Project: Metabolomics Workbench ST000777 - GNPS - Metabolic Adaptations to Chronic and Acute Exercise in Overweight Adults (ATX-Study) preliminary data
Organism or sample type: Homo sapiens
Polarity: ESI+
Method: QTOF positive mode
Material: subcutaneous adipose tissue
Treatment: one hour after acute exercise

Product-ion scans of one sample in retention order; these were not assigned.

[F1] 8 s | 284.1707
strong (>30%): 239.1390 267.1346
medium (5-30%): 73.0256 88.1078 89.0568 133.0810 177.0979 177.1068
weak (<5%): 131.0667 151.0883 195.1162 199.1757 239.9352 267.1753

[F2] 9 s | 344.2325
strong (>30%): 98.9856 250.9995 327.0088 327.0789
medium (5-30%): 174.9912 215.0259 327.2034 344.2316
weak (<5%): 151.0576 152.0621 168.0536 177.1119 228.0925 233.0337

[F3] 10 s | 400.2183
strong (>30%): 271.1540 338.9678 383.2819 400.2187
medium (5-30%): 88.1149 121.0610 133.0884 183.1016 194.9282 256.9632 327.1996 339.9633 340.0035 355.1993

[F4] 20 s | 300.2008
strong (>30%): 283.1643
medium (5-30%): 89.0562 133.0834 177.0984
weak (<5%): 133.0723 240.0960 265.1352

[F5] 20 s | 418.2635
strong (>30%): 401.2369
medium (5-30%): 112.8952 133.0843 186.9914 336.1248 418.2696
weak (<5%): 88.1160

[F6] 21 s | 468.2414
strong (>30%): 468.2436
medium (5-30%): 138.9425 139.9163 173.0849 202.9616 217.1109 220.9411 221.9462 244.9559 302.9476 303.9488 433.2102 451.2224
weak (<5%): 155.0650

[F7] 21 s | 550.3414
strong (>30%): 136.9423 220.9550 294.8756 303.9385 452.7987 467.9443
medium (5-30%): 114.8939 122.9677 138.9406 218.9377 269.9934 302.9482 451.9611 550.3431

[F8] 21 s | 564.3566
strong (>30%): 112.8966 136.9400 218.9424 219.9492 284.9707 285.9809 300.9571 301.9493 316.9234 383.9543 465.9523 481.9273 482.7289 564.3484

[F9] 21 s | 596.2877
strong (>30%): 112.8942 136.9403 219.9493 316.9164 415.9072 496.8986 497.9074 498.2408 498.8959 596.2805
medium (5-30%): 218.9430 317.9273 416.8988 498.6939

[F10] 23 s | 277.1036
strong (>30%): 112.8899
medium (5-30%): 96.9226
weak (<5%): 120.9589 136.9343 194.9570

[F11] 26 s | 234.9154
strong (>30%): 136.9400 234.9169

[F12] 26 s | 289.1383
strong (>30%): 289.1389
weak (<5%): 81.0688 114.8919 138.9399 182.9870 270.8276

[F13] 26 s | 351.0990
strong (>30%): 351.0986
medium (5-30%): 268.9958
weak (<5%): 252.9340

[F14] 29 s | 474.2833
strong (>30%): 88.1126 474.2829
medium (5-30%): 414.2112
weak (<5%): 88.0786

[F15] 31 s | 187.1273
strong (>30%): 88.0203 187.1255
medium (5-30%): 88.0295 145.0983

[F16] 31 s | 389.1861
strong (>30%): 105.0719 106.0755
medium (5-30%): 121.0649 282.1021 372.2188
weak (<5%): 78.0489

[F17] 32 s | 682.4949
strong (>30%): 307.2385 682.4852
medium (5-30%): 234.1478 279.0928 307.1924 398.2512 414.2366 425.1390
weak (<5%): 234.1620 281.1027 296.1843 387.1739 409.1562 426.1476

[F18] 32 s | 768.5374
strong (>30%): 376.2593 393.2859
medium (5-30%): 751.5089 768.5361

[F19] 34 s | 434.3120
strong (>30%): 417.2171 434.3108
medium (5-30%): 59.0623 119.0857 120.0908 135.0789
weak (<5%): 121.0918 136.0841 137.0832 283.1399 376.2667 389.1972 399.2147 416.2008

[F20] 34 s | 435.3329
strong (>30%): 376.2567 435.3264
medium (5-30%): 418.2223
weak (<5%): 59.0597 59.0650 106.0723 119.0899 120.0865 209.1312 292.2036 293.1844 302.1849 353.0801

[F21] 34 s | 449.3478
strong (>30%): 449.3486
medium (5-30%): 74.1004 376.2551
weak (<5%): 105.0746 215.0882 432.1845

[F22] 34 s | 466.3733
strong (>30%): 466.3754
medium (5-30%): 88.1124
weak (<5%): 89.1225

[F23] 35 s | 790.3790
strong (>30%): 387.1803 414.2141 415.2184
medium (5-30%): 404.2032 790.3732
weak (<5%): 105.0704 121.0679 267.1268 281.1048 413.8787

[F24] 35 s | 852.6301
strong (>30%): 477.3797
medium (5-30%): 437.1980 438.1978 476.3674
weak (<5%): 102.1286 475.3626

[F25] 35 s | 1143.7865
strong (>30%): 376.2586 393.2856 768.5378 1143.7806
medium (5-30%): 751.5087
weak (<5%): 1126.7164

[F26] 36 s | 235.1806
strong (>30%): 86.0982 235.1806
medium (5-30%): 58.0683
weak (<5%): 85.8323

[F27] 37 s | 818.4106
strong (>30%): 387.1819 415.2064 432.2370
medium (5-30%): 119.0892 281.1355 432.2543 818.4085
weak (<5%): 404.1948

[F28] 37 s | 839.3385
strong (>30%): 453.1673 463.3631 464.3636
medium (5-30%): 425.1387 839.3322
weak (<5%): 425.1145

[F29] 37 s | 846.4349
strong (>30%): 415.2101 432.2365
medium (5-30%): 119.0863 846.4325
weak (<5%): 135.0815 281.1379 295.1163 431.9284

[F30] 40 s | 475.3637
strong (>30%): 376.2578 475.3631
medium (5-30%): 241.1888
weak (<5%): 100.1122 292.2020 302.1855 458.2214
